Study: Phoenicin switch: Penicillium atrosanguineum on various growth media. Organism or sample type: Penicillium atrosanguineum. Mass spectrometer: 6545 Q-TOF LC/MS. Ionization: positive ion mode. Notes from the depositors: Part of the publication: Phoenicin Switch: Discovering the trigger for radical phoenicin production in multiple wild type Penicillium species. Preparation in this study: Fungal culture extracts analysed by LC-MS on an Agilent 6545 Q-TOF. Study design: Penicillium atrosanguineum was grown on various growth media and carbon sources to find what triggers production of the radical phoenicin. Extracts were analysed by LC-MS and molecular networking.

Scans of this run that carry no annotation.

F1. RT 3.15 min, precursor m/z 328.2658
[57.0693,37] / [75.0256,999] / [117.0722,316] / [286.2191,221]

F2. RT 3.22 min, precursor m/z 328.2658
[75.0251,681] / [85.0279,34] / [117.0724,991] / [197.0885,33] / [197.1272,45] / [286.2182,288] / [328.2669,999]

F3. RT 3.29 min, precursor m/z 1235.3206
[939.2922,999] / [940.2921,97] / [961.2725,123] / [1235.3215,539]

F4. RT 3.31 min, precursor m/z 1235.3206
[939.2906,999] / [940.2948,147] / [944.3008,47] / [961.2702,145] / [1235.3192,495]

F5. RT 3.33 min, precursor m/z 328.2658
[75.0253,749] / [117.0725,999] / [220.0961,33] / [286.2205,299] / [311.1813,58] / [328.2663,926]

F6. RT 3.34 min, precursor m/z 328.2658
[75.0256,999] / [117.0720,325] / [242.2281,50] / [286.2195,248]

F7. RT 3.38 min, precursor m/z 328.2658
[75.0253,487] / [117.0731,999] / [195.1187,37] / [264.0708,64] / [286.2197,323] / [310.0732,43] / [328.2653,727]

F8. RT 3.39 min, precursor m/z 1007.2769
[719.1331,42] / [901.0040,27] / [933.5463,17] / [936.6853,14] / [939.2813,48] / [940.3027,19] / [943.7540,19] / [944.2894,81] / [948.3676,13] / [961.2693,104] / [961.3382,7] / [962.2759,54] / [1007.2784,999]

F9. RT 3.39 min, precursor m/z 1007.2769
[506.0584,31] / [513.0567,34] / [625.1196,59] / [939.2919,999] / [940.2986,144] / [944.2961,146] / [961.2713,311] / [962.0811,43] / [962.2681,100]

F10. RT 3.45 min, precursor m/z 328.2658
[75.0255,458] / [117.0729,999] / [286.2202,156] / [310.1714,42] / [328.2652,683]

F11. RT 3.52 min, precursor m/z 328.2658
[57.0706,35] / [75.0254,584] / [117.0728,831] / [282.2214,31] / [286.2192,191] / [328.2672,999]

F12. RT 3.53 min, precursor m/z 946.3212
[73.0297,25] / [205.0024,42] / [232.9960,26] / [265.9939,36] / [267.0052,25] / [317.0556,101] / [318.0471,25] / [333.0406,38] / [365.0230,21] / [379.0885,40] / [428.1840,61] / [438.0832,35] / [445.2012,27] / [458.1581,86] / [593.1743,39] / [632.1790,20] / [644.1666,31] / [660.1682,21] / [662.1793,187] / [774.2305,89] / [928.3079,135] / [946.3184,999]

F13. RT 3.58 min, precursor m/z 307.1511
[114.0650,134] / [167.9252,90] / [220.8620,127] / [227.0665,138] / [307.1524,999]

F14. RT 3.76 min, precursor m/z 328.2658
[75.0251,375] / [117.0725,999] / [245.9166,36] / [286.2190,274] / [300.1720,56] / [328.2663,796]

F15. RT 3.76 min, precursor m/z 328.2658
[75.0254,999] / [117.0721,304] / [242.2253,39] / [286.2191,194]

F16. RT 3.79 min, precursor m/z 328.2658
[75.0253,403] / [117.0734,999] / [257.0420,42] / [286.2198,250] / [300.1723,47] / [328.2669,895]

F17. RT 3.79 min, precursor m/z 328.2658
[57.0690,49] / [75.0256,999] / [117.0735,320] / [286.2185,203]

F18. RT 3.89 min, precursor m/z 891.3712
[162.0906,34] / [235.0723,24] / [249.0912,50] / [279.1014,48] / [306.0752,46] / [323.1014,146] / [421.1705,30] / [433.1154,34] / [435.1530,54] / [448.1981,28] / [453.1463,37] / [456.1766,20] / [480.1726,32] / [495.1862,44] / [547.2073,25] / [561.1847,27] / [607.2333,248] / [608.2354,90] / [705.3439,23] / [719.2832,28] / [873.3552,36] / [891.3748,999]

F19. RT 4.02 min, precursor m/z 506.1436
[107.0469,13] / [148.0767,6] / [150.0914,144] / [232.0999,5] / [329.0634,11] / [356.1139,123] / [382.0898,9] / [385.1089,10] / [431.1122,45] / [432.1114,8] / [449.1261,6] / [462.1500,29] / [478.1588,6] / [488.1306,25] / [506.1443,999]

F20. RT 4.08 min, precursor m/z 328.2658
[57.0683,45] / [75.0255,999] / [117.0731,264] / [242.2308,32] / [286.2188,161]

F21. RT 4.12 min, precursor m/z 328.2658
[75.0253,364] / [117.0731,999] / [286.2189,275] / [310.0755,31] / [328.2665,674]

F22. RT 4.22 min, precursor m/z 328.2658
[75.0255,999] / [117.0730,269] / [225.0048,42] / [242.2283,42] / [286.2202,245]

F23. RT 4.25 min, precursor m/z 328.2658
[75.0253,403] / [117.0724,999] / [286.2201,292] / [328.2654,623]

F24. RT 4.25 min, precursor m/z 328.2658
[75.0254,999] / [117.0731,244] / [286.2196,269]

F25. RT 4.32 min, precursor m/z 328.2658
[75.0255,491] / [117.0735,999] / [286.2185,210] / [328.2673,584]

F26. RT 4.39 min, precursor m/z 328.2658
[75.0254,999] / [117.0728,181] / [286.2188,121]

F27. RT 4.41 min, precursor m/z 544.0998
[107.0484,145] / [186.2190,53] / [256.0919,154] / [283.0179,60] / [284.0248,61] / [288.2455,17] / [312.0236,70] / [366.0941,45] / [369.0297,141] / [394.0524,130] / [541.1766,68] / [541.6656,54] / [544.0999,999]

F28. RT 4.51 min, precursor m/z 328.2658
[75.0253,739] / [114.0916,46] / [117.0733,999] / [259.1184,37] / [286.2181,162] / [328.2648,916]

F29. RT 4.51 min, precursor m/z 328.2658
[43.0534,37] / [75.0255,999] / [117.0718,279] / [286.2193,233]

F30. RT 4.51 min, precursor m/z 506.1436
[150.0910,356] / [176.0700,50] / [235.0689,24] / [286.0959,13] / [356.1134,148] / [385.1024,55] / [414.1852,18] / [431.1143,53] / [437.8793,14] / [462.1546,17] / [465.0793,14] / [471.1589,30] / [478.1465,35] / [488.1360,19] / [488.8372,12] / [506.1436,999]
